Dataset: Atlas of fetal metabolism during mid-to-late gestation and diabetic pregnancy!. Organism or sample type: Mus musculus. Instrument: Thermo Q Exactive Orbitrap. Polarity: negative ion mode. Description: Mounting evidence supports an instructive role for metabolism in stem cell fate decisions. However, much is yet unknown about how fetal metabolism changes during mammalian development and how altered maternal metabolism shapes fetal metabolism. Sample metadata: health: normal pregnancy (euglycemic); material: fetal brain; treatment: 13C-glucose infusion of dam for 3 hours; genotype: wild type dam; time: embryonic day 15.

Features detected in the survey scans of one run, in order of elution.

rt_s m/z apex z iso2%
1209 120.970 1.7e5 - -
1209 244.904 1.1e5 - -
1209 288.893 2.4e4 - -
1209 330.858 1.5e4 - -
1209 310.883 1.3e4 - -
1209 292.873 1.1e4 - -
1209 371.973 1.0e4 - -
1209 264.900 9.6e3 - -
1213 310.876 4.4e4 - -
1213 174.916 2.0e4 - -
1213 240.888 1.2e4 - -
1213 393.954 1.2e4 - -
1213 322.869 1.1e4 - -
1217 370.850 1.8e4 - -
1217 392.832 1.6e4 - -
1217 394.845 1.2e4 - -
1217 166.060 9.8e3 - -
1220 350.868 1.8e4 - -
1220 361.148 9.5e3 - -
1223 416.839 1.1e4 - -
1227 184.989 1.6e4 - -
1227 184.935 1.6e4 - -
1227 94.982 1.1e4 - -
1230 78.957 1.8e4 - -
1234 200.956 6.9e4 - -
1237 266.928 2.9e4 - -
1237 143.914 2.6e4 - -
1241 122.966 1.8e5 - -
1241 140.976 8.7e4 - -
1241 182.978 2.0e4 - -
1244 158.942 2.5e4 - -
1244 342.870 9.2e3 - -
1248 352.892 1.2e4 - -
1255 300.915 1.6e4 - -
1255 260.922 1.1e4 - -
1258 296.880 1.8e4 - -
1258 292.915 1.8e4 - -
1258 276.925 1.5e4 - -
1258 256.914 1.0e4 - -
1258 165.941 9.8e3 - -
1258 460.840 9.0e3 - -
1262 254.917 1.3e5 - -
1262 134.984 7.0e4 - -
1262 118.950 2.0e4 - -
1262 194.963 1.9e4 - -
1262 258.946 1.5e4 - -
1262 192.918 1.2e4 - -
1262 264.907 1.0e4 - -
1262 120.995 9.6e3 - -
1265 224.914 1.8e4 - -
1265 166.060 1.2e4 - -
1269 234.943 3.8e4 - -
1269 276.900 1.8e4 - -
1269 182.942 9.6e3 - -
1272 232.948 2.2e4 - -
1272 254.929 2.0e4 - -
1272 96.958 1.3e4 - -
1272 505.985 1.1e4 - -
1276 194.951 1.2e5 - -
1276 255.917 1.5e4 - -
1279 208.952 1.1e4 - -
1279 248.926 1.0e4 - -
1279 370.891 9.7e3 - -
1283 234.955 1.0e4 - -
1283 410.833 9.1e3 - -
1286 183.027 2.4e4 - -
1290 232.935 1.1e4 - -
1290 83.992 9.7e3 - -
1290 174.973 9.1e3 - -
1290 94.982 9.0e3 - -
1293 182.937 4.7e4 - -
1293 252.942 2.5e4 - -
1293 136.960 1.2e4 - -
1293 268.919 1.1e4 - -
1297 75.993 1.1e4 - -
1300 354.040 9.7e3 - -
1300 350.892 9.1e3 - -
1304 172.968 2.2e5 - -
1304 154.958 5.5e4 - -
1304 160.963 2.0e4 - -
1304 182.949 1.4e4 - -
1304 118.007 1.3e4 - -
1304 266.037 1.2e4 - -
1307 182.986 5.1e4 - -
1307 300.903 1.5e4 - -
1307 182.997 1.2e4 - -
1311 294.910 3.7e4 - -
1311 234.924 9.7e3 - -
1311 156.947 9.5e3 - -
1314 152.982 3.4e4 - -
1314 181.957 1.5e4 - -
1314 173.968 1.2e4 - -
1314 224.946 1.1e4 - -
1318 234.931 1.7e4 - -
1321 176.940 2.6e4 - -
1321 192.974 2.5e4 - -
1321 232.923 9.0e3 - -
1324 212.949 2.4e4 - -
1324 184.933 1.7e4 - -
1324 184.988 1.6e4 - -
1324 166.060 1.5e4 - -
1324 136.948 1.4e4 - -
1324 272.915 1.2e4 - -
1324 198.916 1.0e4 - -
1328 312.908 1.6e4 - -
1328 328.886 1.3e4 - -
1331 74.992 7.8e4 - -
1331 182.937 5.4e4 - -
1331 178.974 2.8e4 - -
1331 372.874 1.5e4 - -
1331 206.936 1.3e4 - -
1331 388.851 9.5e3 - -
1335 168.959 3.9e4 - -
1339 250.946 2.0e5 - -
1339 154.970 3.9e4 - -
1339 198.948 1.6e4 - -
1339 174.939 1.1e4 - -
1339 245.976 1.0e4 - -
1342 176.934 4.9e4 - -
1342 182.979 2.4e4 - -
1342 251.946 2.3e4 - -
1342 288.069 1.9e4 - -
1342 182.998 1.3e4 - -
1345 90.970 2.1e5 - -
1345 142.961 1.9e4 - -
1345 112.934 1.1e4 - -
1345 272.928 9.3e3 - -
1349 243.979 2.9e4 - -
1349 138.981 1.2e4 - -
1349 139.049 1.2e4 - -
1349 100.002 1.0e4 - -
1352 134.959 4.7e4 - -
1352 262.906 2.7e4 - -
1352 76.990 1.5e4 - -
1356 268.070 3.8e4 - -
1356 148.960 3.8e4 - -
1356 158.974 2.7e4 - -
1356 132.982 2.5e4 - -
1356 172.975 2.3e4 - -
1356 190.917 1.5e4 - -
1359 156.941 1.8e5 - -
1359 140.964 1.3e5 1 -
1359 180.956 1.1e5 - -
1359 222.913 1.0e5 - -
1359 83.023 5.9e4 - -
1359 114.950 4.3e4 - -
1359 125.034 3.7e4 - -
1359 280.904 2.9e4 - -
1359 113.034 2.7e4 - -
1359 188.953 2.5e4 - -
1359 114.018 2.3e4 - -
1359 328.876 2.2e4 - -
1359 214.932 2.1e4 - -
1359 152.044 1.8e4 - -
1359 256.889 1.8e4 - -
1359 305.992 1.7e4 - -
1359 82.028 1.7e4 - -
1359 306.895 1.6e4 - -
1359 99.018 1.5e4 - -
1359 189.957 1.2e4 - -
1359 92.024 1.1e4 - -
1359 152.969 1.1e4 - -
1359 240.021 1.0e4 - -
1359 288.885 1.0e4 - -
1359 123.018 1.0e4 - -
1359 440.004 9.5e3 - -
1362 106.039 1.3e5 - -
1362 184.966 1.1e5 - -
1362 109.039 8.9e4 - -
1362 246.928 7.1e4 1 -
1362 136.050 5.2e4 - -
1362 148.050 3.6e4 - -
1362 122.034 3.3e4 - -
1362 134.034 2.9e4 - -
1362 132.055 2.7e4 - -
1362 107.023 2.7e4 - -
1362 97.039 2.3e4 - -
1362 108.018 2.2e4 - -
1362 91.028 2.1e4 - -
1362 312.900 2.0e4 - -
1362 124.050 1.8e4 - -
1362 95.023 1.8e4 - -
1362 290.015 1.8e4 - -
1362 140.045 1.7e4 - -
1362 110.034 1.7e4 - -
1362 175.060 1.5e4 - -
1362 164.045 1.5e4 - -
1362 150.065 1.5e4 - -
1362 115.049 1.3e4 - -
1362 111.055 1.3e4 - -
1362 154.060 1.3e4 - -
1362 284.047 1.2e4 - -
1362 120.055 1.2e4 - -
1362 189.076 1.2e4 - -
1362 149.045 1.1e4 - -
1362 105.044 1.1e4 - -
1362 130.040 1.0e4 - -
1362 138.065 9.5e3 - -
1362 150.029 9.4e3 - -
1366 188.937 1.4e5 - -
1366 228.930 1.1e5 - -
1366 206.948 6.5e4 - -
1366 166.955 6.1e4 - -
1366 162.958 4.0e4 - -
1366 294.902 3.2e4 - -
1366 107.034 1.8e4 - -
1366 116.938 9.7e3 - -
1369 339.197 7.0e4 1 -
1369 312.009 5.9e4 - -
1369 354.876 4.5e4 1 -
1369 377.980 2.4e4 - -
1369 376.858 2.4e4 - -
1369 184.935 2.0e4 - -
1369 311.294 1.9e4 - -
1369 143.914 1.7e4 - -
1369 334.893 1.5e4 - -
1369 312.912 1.5e4 - -
1369 156.953 1.1e4 - -
1369 355.999 1.0e4 - -
1372 328.923 1.6e5 1 11
1372 314.884 7.9e4 - -
1372 235.120 6.5e4 - -
1372 195.904 4.2e4 - -
1372 117.927 3.9e4 - -
1372 318.902 3.5e4 - -
1372 292.190 3.5e4 - -
1372 332.894 3.2e4 - -
1372 272.882 3.1e4 - -
1372 414.842 2.6e4 - -
1372 221.153 2.3e4 - -
1372 336.866 2.2e4 - -
1372 361.258 2.1e4 - -
1372 428.870 2.1e4 - -
1372 207.010 2.0e4 - -
1372 114.932 1.6e4 - -
1372 276.195 1.6e4 - -
1372 299.257 1.6e4 - -
1372 308.055 1.5e4 - -
1372 235.132 1.4e4 - -
1372 192.909 1.3e4 - -
1372 288.253 1.3e4 - -
1372 327.983 1.2e4 - -
1372 234.148 1.2e4 - -
1372 547.952 1.2e4 - -
1372 253.143 1.2e4 - -
1372 447.993 1.2e4 - -
1372 496.861 1.0e4 - -
1372 118.925 9.9e3 - -
1372 388.889 9.1e3 - -
1375 490.871 1.1e5 - -
1375 406.900 1.0e5 1 11
1375 297.151 1.0e5 1 -
1375 492.868 9.4e4 - -
1375 173.956 6.4e4 1 -
1375 488.874 5.9e4 - -
1375 182.955 5.5e4 - -
1375 494.865 4.5e4 - -
1375 392.861 2.9e4 - -
1375 316.905 2.8e4 - -
1375 194.938 2.3e4 - -
1375 184.951 2.0e4 - -
1375 430.869 2.0e4 - -
1375 166.045 1.5e4 - -
1375 171.958 1.5e4 - -
1375 118.007 1.4e4 - -
1375 207.137 1.2e4 - -
1375 498.825 1.1e4 - -
1375 485.131 1.1e4 - -
1375 272.920 1.0e4 - -
1375 257.238 9.5e3 - -
1375 286.011 9.4e3 - -
1379 235.180 1.1e5 1 -
1379 154.945 7.6e4 - -
1379 189.130 6.9e4 - -
1379 174.953 3.9e4 - -
1379 265.146 3.8e4 - -
1379 316.043 2.1e4 - -
1379 525.970 1.7e4 - -
1379 236.164 1.6e4 - -
1379 195.101 1.5e4 - -
1379 248.164 1.5e4 - -
1379 329.286 1.4e4 - -
1379 315.883 1.2e4 - -
1379 233.922 1.2e4 - -
1382 232.923 5.9e4 - -
1382 226.179 4.3e4 - -
1382 205.158 4.0e4 - -
1382 134.971 2.9e4 - -
1382 247.180 2.9e4 - -
1382 105.934 2.5e4 - -
1382 160.075 2.4e4 - -
1382 133.064 2.1e4 - -
1382 182.950 2.1e4 - -
1382 208.933 2.0e4 - -
1382 336.325 1.5e4 - -
1382 176.842 1.1e4 - -
1382 99.006 9.9e3 - -
1382 107.932 9.6e3 - -
1385 114.934 6.1e4 - -
1385 235.952 4.4e4 - -
1385 248.971 4.3e4 - -
1385 233.189 3.4e4 - -
1385 123.900 2.9e4 - -
1385 182.979 2.6e4 - -
1385 116.933 2.6e4 - -
1385 163.111 2.2e4 - -
1385 158.910 2.1e4 - -
1385 167.117 2.1e4 - -
1385 160.910 2.1e4 - -
1385 94.982 1.3e4 - -
1385 94.976 1.2e4 - -
1385 219.208 1.1e4 - -
1385 290.900 9.9e3 - -
1389 191.018 6.4e4 1 13
1389 182.991 6.2e4 - -
1389 343.061 2.6e4 - -
1389 183.079 1.5e4 - -
1389 398.870 1.0e4 - -
1392 120.044 2.6e4 - -
1392 360.886 1.1e4 - -
1392 287.991 9.9e3 - -
1392 313.929 9.5e3 - -
1396 182.995 1.9e4 - -
1396 200.910 1.5e4 - -
1396 510.872 9.6e3 - -
1399 411.087 3.8e4 1 -
1399 224.929 1.7e4 - -
1399 209.028 1.3e4 - -
1407 182.935 7.9e4 - -
1407 186.932 2.5e4 - -
1407 94.968 1.9e4 - -
1407 337.896 1.1e4 - -
1410 133.012 1.1e4 - -
1410 186.516 9.7e3 - -
1410 94.982 9.2e3 - -
1414 182.946 2.8e4 - -
1414 109.940 1.8e4 - -
1414 182.976 1.8e4 - -
1414 166.038 1.2e4 - -
1417 336.896 4.1e4 - -
1417 166.064 2.0e4 - -
1417 137.026 1.3e4 - -
1417 141.936 1.3e4 - -
1417 182.897 1.2e4 - -
1417 126.903 1.1e4 - -
1417 94.976 1.0e4 - -
1421 184.936 6.6e4 - -
1421 358.878 1.5e4 - -
1425 182.987 8.3e4 - -
1425 306.074 1.7e4 - -
1425 211.143 9.5e3 - -
1428 396.023 4.5e4 - -
1428 136.940 1.4e4 - -
1428 335.900 1.2e4 - -
1432 182.996 2.2e4 - -
1432 398.018 1.8e4 - -
1436 139.936 5.0e4 - -
1439 374.041 1.8e4 - -
1439 277.929 1.6e4 - -
1439 279.231 9.4e3 - -
1443 184.988 2.1e4 - -
1443 166.077 1.7e4 - -
1443 167.052 1.6e4 - -
1446 124.005 2.2e4 - -
1446 94.969 1.2e4 - -
1450 257.923 2.3e4 - -
1450 77.013 1.3e4 - -
1454 182.896 3.2e4 - -
1454 183.030 1.4e4 - -
1457 106.942 2.1e4 - -
1457 275.933 2.0e4 - -
1457 259.919 1.7e4 - -
1457 167.052 1.4e4 - -
1457 103.918 1.2e4 - -
1457 278.927 9.7e3 - -
1465 236.908 1.2e4 - -
1465 221.080 1.1e4 - -
1465 258.112 1.0e4 - -
1465 298.154 9.0e3 - -
1468 182.990 7.3e4 - -
1468 166.075 2.4e4 - -
1468 302.926 1.7e4 - -
1468 184.968 1.6e4 - -
1468 241.963 1.3e4 - -
1472 182.954 6.4e4 - -
1472 380.903 2.2e4 - -
1472 182.942 1.3e4 - -
1475 182.973 3.1e4 - -
1475 248.580 1.2e4 - -
1475 187.132 9.9e3 - -
1475 99.006 9.2e3 - -
1479 182.929 3.3e4 - -
1479 242.959 2.1e4 - -
1479 379.906 1.1e4 - -
1479 449.199 9.5e3 - -
1483 440.869 1.2e4 - -
1483 110.059 9.6e3 - -
1490 182.936 8.5e4 - -
1494 91.029 1.1e4 - -
1494 414.011 1.0e4 - -
